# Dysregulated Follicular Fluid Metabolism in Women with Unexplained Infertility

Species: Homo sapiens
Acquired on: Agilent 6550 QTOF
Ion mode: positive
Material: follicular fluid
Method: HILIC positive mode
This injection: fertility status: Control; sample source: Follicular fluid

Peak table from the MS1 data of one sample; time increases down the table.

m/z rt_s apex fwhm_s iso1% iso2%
227.1231 188 1.7e5 39 9 1
136.0466 188 1.6e5 33 4 -
249.1042 193 4.1e4 28 9 -
416.2238 210 3.9e4 26 19 -
226.1778 210 2.5e4 22 - -
663.4479 210 1.3e4 85 - -
343.2923 213 1.5e4 27 26 -
357.1437 213 1.3e4 27 20 -
240.2296 213 1.3e4 30 18 -
137.0690 219 3.7e4 56 9 -
235.0590 231 2.0e5 70 9 -
128.0691 231 3.6e4 39 7 -
186.1106 231 3.0e4 39 12 -
124.0856 236 2.3e4 204 - -
100.0748 236 1.6e4 59 - -
426.3536 236 1.3e4 29 28 -
137.0441 245 1.0e5 29 6 -
160.1315 245 1.5e4 42 - -
400.3384 245 1.4e4 27 27 -
102.1265 248 9.6e4 177 7 -
370.2917 248 3.1e4 24 25 -
112.0746 248 2.3e4 56 - -
351.2105 248 1.3e4 24 24 -
112.0491 253 3.7e4 33 - -
368.2759 253 2.4e4 25 27 -
250.9854 253 1.9e4 53 - -
129.1009 253 1.9e4 58 - -
585.3695 255 4.6e4 16 33 -
249.0743 260 3.8e4 68 13 5
342.2608 260 3.1e4 23 23 -
537.5306 260 3.0e4 84 38 8
344.2763 260 2.9e4 19 20 -
143.1525 260 2.4e4 74 9 -
565.5616 260 2.3e4 81 - -
156.1365 260 1.6e4 59 - -
126.1008 260 1.6e4 97 - -
263.1032 260 1.2e4 65 - -
166.0705 264 7.5e4 22 7 3
118.0858 264 3.1e4 112 - -
275.1022 264 1.4e4 59 - -
316.2455 267 1.5e5 22 17 2
455.1147 267 2.6e4 19 25 -
134.0699 267 1.9e4 49 - -
116.1057 267 1.6e4 80 - -
297.1448 267 1.4e4 62 20 -
609.2766 271 2.1e5 62 34 7
314.2300 271 1.5e5 22 16 -
814.6255 271 2.8e4 29 49 14
158.0616 271 2.4e4 45 13 -
810.5929 271 1.6e4 31 52 -
175.0882 271 1.6e4 48 - -
300.2142 271 1.4e4 25 19 -
774.5935 271 1.3e4 25 39 -
758.5637 275 7.8e4 31 42 -
423.1660 275 7.3e4 11 22 27
786.5943 275 4.4e4 29 43 -
782.5632 275 4.3e4 29 42 -
784.5772 275 2.9e4 31 46 -
112.1110 275 2.4e4 39 - -
312.2135 275 1.4e4 20 - -
288.2146 278 2.1e5 17 14 -
811.6624 278 6.6e4 13 48 -
785.6469 278 6.5e4 16 47 -
286.1986 278 5.2e4 24 15 -
310.1984 278 2.6e4 20 - -
194.1155 278 2.2e4 30 20 -
757.6153 278 2.1e4 16 - -
382.4119 278 1.9e4 46 27 -
566.3202 278 1.5e4 27 37 -
241.1459 278 1.3e4 72 - -
809.6448 278 1.3e4 13 - -
701.5540 281 1.2e5 16 43 -
546.3496 281 1.1e5 30 - -
518.3174 281 1.1e5 31 24 -
813.6778 281 8.4e4 16 48 27
787.6610 281 4.1e4 20 42 12
729.5840 281 3.6e4 16 48 -
725.5501 281 3.5e4 12 38 23
731.5992 281 3.2e4 16 42 -
759.6298 281 2.5e4 20 47 -
542.3170 281 2.2e4 27 26 -
703.5707 284 4.9e5 16 41 9
741.5254 284 2.1e5 13 38 13
739.5086 284 4.4e4 13 43 -
480.3403 284 4.2e4 24 26 -
675.5375 284 4.0e4 16 42 10
184.0715 284 2.9e4 23 - -
851.6320 284 2.3e4 13 49 -
157.1426 284 2.3e4 67 - -
483.2925 284 2.2e4 19 - -
426.2713 284 2.0e4 67 26 -
689.5530 284 1.7e4 16 41 -
269.1235 284 1.7e4 16 - -
713.4928 284 1.7e4 16 - -
825.6160 284 1.4e4 16 47 -
823.6017 284 1.3e4 13 - -
575.4863 284 1.3e4 51 38 -
796.5171 284 1.3e4 34 46 -
769.5538 284 1.3e4 16 - -
570.3499 287 2.0e4 26 34 -
608.3051 287 1.3e4 16 - -
285.0981 291 6.4e5 20 15 7
544.3357 291 2.9e5 26 25 -
188.0688 291 2.7e5 20 11 -
247.1419 291 2.1e5 20 14 2
582.2912 291 1.8e5 13 28 -
584.3047 291 6.9e4 17 26 17
226.0239 291 4.4e4 20 11 -
118.0635 291 4.3e4 23 9 -
568.3361 291 4.1e4 26 32 -
144.0790 291 3.7e4 20 11 -
547.3527 291 3.2e4 42 56 15
146.0584 291 3.0e4 20 - -
606.2928 291 2.6e4 16 36 -
308.1821 291 1.8e4 30 - -
170.0578 291 1.3e4 20 - -
524.3677 294 9.6e5 30 27 4
562.3234 294 7.8e5 17 26 9
520.3362 294 5.9e5 30 27 -
522.3515 294 4.9e5 30 26 -
558.2920 294 4.8e5 18 25 -
560.3068 294 4.2e5 17 25 -
510.3501 294 2.9e4 26 - -
548.3103 294 2.3e4 24 29 -
646.2819 294 1.7e4 14 - -
496.3364 297 3.6e6 27 25 4
534.2920 297 3.2e6 18 24 10
618.2518 297 6.0e4 14 26 15
494.3193 297 4.2e4 24 29 -
532.2750 297 3.3e4 18 30 -
475.2175 297 2.8e4 18 25 -
260.1831 297 2.5e4 25 17 -
478.3240 297 1.7e4 30 - -
508.3705 297 1.6e4 18 31 -
482.3188 297 1.5e4 34 - -
468.3039 301 3.6e4 18 - -
506.2602 301 3.2e4 15 29 -
482.3550 301 2.9e4 15 30 -
206.9802 305 2.7e5 17 - -
208.9782 305 3.3e4 17 - -
121.0381 305 3.3e4 30 - -
521.2482 305 1.9e4 42 29 17
158.1163 314 5.2e5 25 8 -
196.0713 314 1.7e5 21 8 7
450.2105 314 3.8e4 35 22 13
379.1740 314 3.7e4 30 22 11
246.1673 314 3.2e4 21 - -
255.2262 314 1.6e4 37 18 -
327.1879 314 1.6e4 47 - -
479.2968 314 1.5e4 58 - -
564.2899 314 1.5e4 30 33 -
382.2448 314 1.5e4 37 - -
493.2545 314 1.3e4 34 - -
192.9643 318 4.0e4 17 - -
332.2394 318 1.4e4 17 - -
214.2004 318 1.3e4 37 - -
394.2444 322 3.5e4 34 24 12
465.2809 322 2.5e4 37 29 -
408.2597 322 1.5e4 34 32 -
505.2722 322 1.3e4 34 34 -
363.2001 326 5.1e4 25 - -
434.2366 326 3.4e4 30 26 -
271.2210 326 2.2e4 45 18 -
477.2794 326 1.9e4 30 38 -
406.2424 326 1.6e4 30 27 -
285.2365 326 1.3e4 41 - -
520.3252 326 1.3e4 25 - -
232.1524 331 1.7e5 16 11 -
182.0559 331 9.9e4 20 7 -
304.2083 331 4.8e4 16 18 -
455.2964 331 2.9e4 37 31 -
526.3333 331 1.9e4 41 31 -
569.3736 331 1.8e4 33 37 -
314.2630 331 1.7e4 33 21 -
147.1589 331 1.7e4 28 - -
427.2984 331 1.6e4 28 24 -
384.2596 331 1.5e4 37 32 -
218.1953 331 1.5e4 33 - -
328.2784 331 1.3e4 37 19 -
364.1971 331 1.3e4 16 - -
583.3899 331 1.3e4 30 38 -
144.1006 334 9.3e5 22 6 1
341.2186 334 9.6e4 28 18 5
412.2552 334 4.6e4 33 - -
200.1847 334 2.6e4 37 - -
166.0821 334 1.6e4 16 - -
243.2265 334 1.4e4 28 - -
113.1062 334 1.4e4 39 - -
261.2369 334 1.3e4 28 - -
332.2731 334 1.3e4 28 - -
413.2646 334 1.2e4 37 - -
228.1795 334 1.2e4 67 - -
350.1707 338 2.5e4 49 22 -
282.1170 338 2.2e4 19 - -
609.2750 338 2.1e4 29 - -
150.0758 338 1.6e4 19 - -
297.1449 338 1.6e4 29 - -
336.1553 338 1.6e4 49 24 -
158.0614 338 1.5e4 41 - -
116.1057 338 1.3e4 41 - -
156.0405 342 3.4e5 21 5 7
279.1343 342 4.7e4 44 15 -
118.0863 347 1.1e7 16 6 1
229.1531 347 1.1e6 16 12 -
302.1937 347 2.8e5 24 17 -
241.1521 347 5.3e4 21 13 -
130.0850 347 3.4e4 16 - -
218.1366 350 2.5e5 16 - -
370.4127 355 1.2e6 17 25 3
140.0668 355 5.0e5 17 5 -
296.3285 355 1.1e5 17 21 -
410.4431 355 6.1e4 17 - -
363.2000 355 5.8e4 14 - -
384.4271 355 2.4e4 17 - -
257.1445 355 1.6e4 26 - -
430.9096 364 2.9e4 32 7 -
634.8704 364 1.4e4 32 - -
702.8573 364 1.4e4 32 12 -
838.8312 364 1.3e4 32 - -
770.8443 364 1.3e4 32 15 -
210.0478 364 1.3e4 16 - -
226.9494 368 1.1e5 32 3 -
158.9623 368 4.6e4 32 - -
362.9228 368 2.7e4 32 - -
566.8831 374 1.5e4 32 - -
498.8962 374 1.4e4 32 - -
176.0637 378 3.3e4 19 - -
204.1214 383 4.3e6 18 9 1
226.1026 383 5.0e4 21 - -
145.0476 383 4.5e4 13 - -
520.3201 383 3.0e4 27 - -
144.1001 383 2.9e4 18 - -
449.2829 383 2.7e4 21 - -
167.0293 383 2.0e4 21 - -
634.3985 383 1.8e4 18 - -
563.3612 383 1.8e4 18 - -
255.2247 383 1.7e4 27 - -
677.4391 383 1.2e4 18 - -
283.2193 387 2.9e4 31 - -
326.2611 387 2.9e4 27 - -
427.3024 387 2.5e4 21 29 -
164.9202 387 2.3e4 28 - -
354.2556 387 2.0e4 31 22 -
397.2972 387 2.0e4 21 25 -
498.3385 387 1.8e4 21 34 -
369.3027 387 1.8e4 21 - -
243.2266 387 1.7e4 21 - -
440.3388 387 1.7e4 21 - -
341.2190 387 1.7e4 28 - -
541.3794 387 1.5e4 18 35 -
314.2630 387 1.4e4 21 - -
347.3205 387 1.4e4 13 - -
113.1059 387 1.4e4 38 - -
304.2790 387 1.4e4 18 - -
233.2423 387 1.3e4 13 - -
240.1779 387 1.2e4 41 - -
279.1344 391 4.1e4 76 - -
162.0481 394 6.3e4 13 - -
350.1708 394 6.1e4 38 22 -
336.1557 394 4.5e4 29 19 -
188.1736 394 3.7e4 29 - -
421.2074 394 2.9e4 21 26 -
448.2542 394 2.6e4 25 - -
445.2045 394 2.1e4 21 - -
407.1934 394 2.0e4 21 - -
390.1628 394 1.8e4 21 - -
433.2055 394 1.8e4 21 - -
199.1533 394 1.7e4 25 - -
364.1895 394 1.6e4 64 - -
492.2443 394 1.5e4 21 - -
407.2276 394 1.4e4 17 - -
477.2788 394 1.4e4 42 - -
185.1374 394 1.4e4 37 - -
374.1679 394 1.4e4 30 - -
406.2424 394 1.3e4 38 - -
362.1689 394 1.2e4 25 27 -
377.2187 394 1.2e4 25 - -
490.2619 394 1.2e4 21 41 -
116.0695 398 2.7e5 17 5 -
305.1114 398 2.5e5 18 13 4
234.0745 398 1.7e5 21 - -
376.1478 398 1.0e5 17 17 -
160.0325 398 8.8e4 27 - -
203.0507 398 8.1e4 13 - -
348.1530 398 7.1e4 21 16 -
419.1900 398 6.1e4 21 21 -
405.2114 398 5.8e4 25 22 -
322.1759 398 5.1e4 29 - -
212.0925 398 4.4e4 25 - -
319.1266 398 3.9e4 18 - -
490.2270 398 3.9e4 21 22 -
431.1897 398 3.6e4 21 21 -
434.2375 398 3.3e4 38 - -
283.1291 398 3.1e4 25 - -
245.0721 398 2.5e4 18 - -
360.1530 398 2.3e4 21 - -
519.2899 398 2.2e4 25 31 -
436.2537 398 2.2e4 25 - -
339.2044 398 2.0e4 25 - -
248.1468 398 1.8e4 17 - -
488.2470 398 1.8e4 21 31 -
559.2831 398 1.6e4 17 - -
277.1163 398 1.6e4 21 - -
365.2178 398 1.5e4 32 - -
258.1285 398 1.5e4 13 - -
504.2425 398 1.4e4 21 - -
417.2102 398 1.3e4 21 - -
516.2411 398 1.3e4 17 - -
368.1817 398 1.3e4 29 - -
225.1299 402 8.7e4 14 - -
308.1607 402 5.3e4 48 - -
476.2478 402 3.9e4 25 29 -
474.2314 402 3.8e4 25 25 -
393.2120 402 3.5e4 25 23 -
379.1974 402 3.4e4 29 25 -
447.1847 402 3.4e4 17 20 -
422.2393 402 2.9e4 24 - -
547.2841 402 2.5e4 21 - -
545.2685 402 2.5e4 21 28 -
493.2763 402 2.5e4 21 - -
561.2648 402 2.2e4 17 34 -
464.2489 402 2.1e4 29 29 -
507.2909 402 1.9e4 21 30 -
502.2267 402 1.7e4 17 28 -
403.1950 402 1.7e4 25 25 -
590.3259 402 1.6e4 21 37 -
531.2888 402 1.6e4 21 30 -
616.3054 402 1.5e4 21 - -
632.3041 402 1.4e4 17 - -
675.3444 402 1.3e4 18 - -
410.2413 402 1.3e4 21 - -
203.1484 405 2.6e5 17 11 -
320.1592 405 1.8e5 24 16 -
391.1956 405 1.6e5 21 17 -
462.2321 405 1.1e5 18 21 -
533.2690 405 5.7e4 18 26 -
324.1917 405 4.7e4 17 21 -
383.2287 405 4.2e4 21 25 -
454.2650 405 4.0e4 21 27 -
452.2497 405 3.2e4 21 24 -
505.2743 405 3.2e4 24 29 -
604.3068 405 2.8e4 21 30 -
576.3105 405 2.8e4 21 33 -
517.2729 405 2.6e4 21 31 -
525.3019 405 2.2e4 21 33 -
395.2288 405 2.2e4 24 25 -
226.0427 405 2.0e4 10 - -
647.3486 405 1.9e4 18 36 -
446.2368 405 1.9e4 21 - -
588.3095 405 1.9e4 21 36 -
564.3136 405 1.8e4 18 42 -
450.2352 405 1.7e4 29 32 -
182.0795 405 1.7e4 14 - -
578.3278 405 1.7e4 21 36 -
101.1058 405 1.6e4 29 - -
438.2685 405 1.6e4 26 32 -
466.2659 405 1.6e4 24 - -
618.3203 405 1.5e4 21 - -
548.3142 405 1.4e4 42 - -
602.3247 405 1.4e4 21 - -
351.2037 405 1.3e4 34 - -
659.3469 405 1.3e4 18 38 -
661.3627 405 1.3e4 21 - -
369.2133 408 1.6e5 17 19 5
298.1766 408 1.3e5 22 15 4
440.2497 408 9.3e4 17 21 6
511.2869 408 3.7e4 17 23 -
143.0799 408 3.3e4 17 - -
495.2910 408 2.8e4 49 30 -
424.2543 408 2.5e4 53 27 -
509.3063 408 2.3e4 26 34 -
245.1584 408 2.2e4 11 - -
217.1673 408 1.9e4 229 19 -
566.3281 408 1.6e4 57 - -
580.3430 408 1.6e4 26 33 -
497.3063 408 1.4e4 53 - -
568.3430 408 1.3e4 53 36 -
194.1153 412 1.4e4 29 - -
184.0924 415 2.0e5 15 7 -
125.0193 415 2.7e4 15 - -
276.1410 415 2.0e4 19 - -
323.2137 415 1.5e4 11 - -
316.1333 415 1.3e4 15 - -
294.1515 415 1.3e4 19 - -
162.1126 420 1.3e7 19 13 1
102.0903 420 8.4e4 15 - -
103.0375 420 3.9e4 15 - -
132.0756 423 8.2e5 16 4 -
229.1530 423 5.7e5 19 12 -
160.1315 423 8.8e4 19 - -
136.0465 423 4.1e4 11 - -
241.1521 423 3.4e4 22 14 -
154.0570 423 2.8e4 11 - -
146.1164 427 1.2e6 18 6 -
189.1580 427 7.3e4 35 10 -
144.1005 427 2.1e4 27 - -
412.2547 427 2.0e4 57 33 -
235.0589 431 2.4e5 24 10 3
249.0741 431 4.0e4 24 12 -
365.1018 431 3.2e4 11 - -
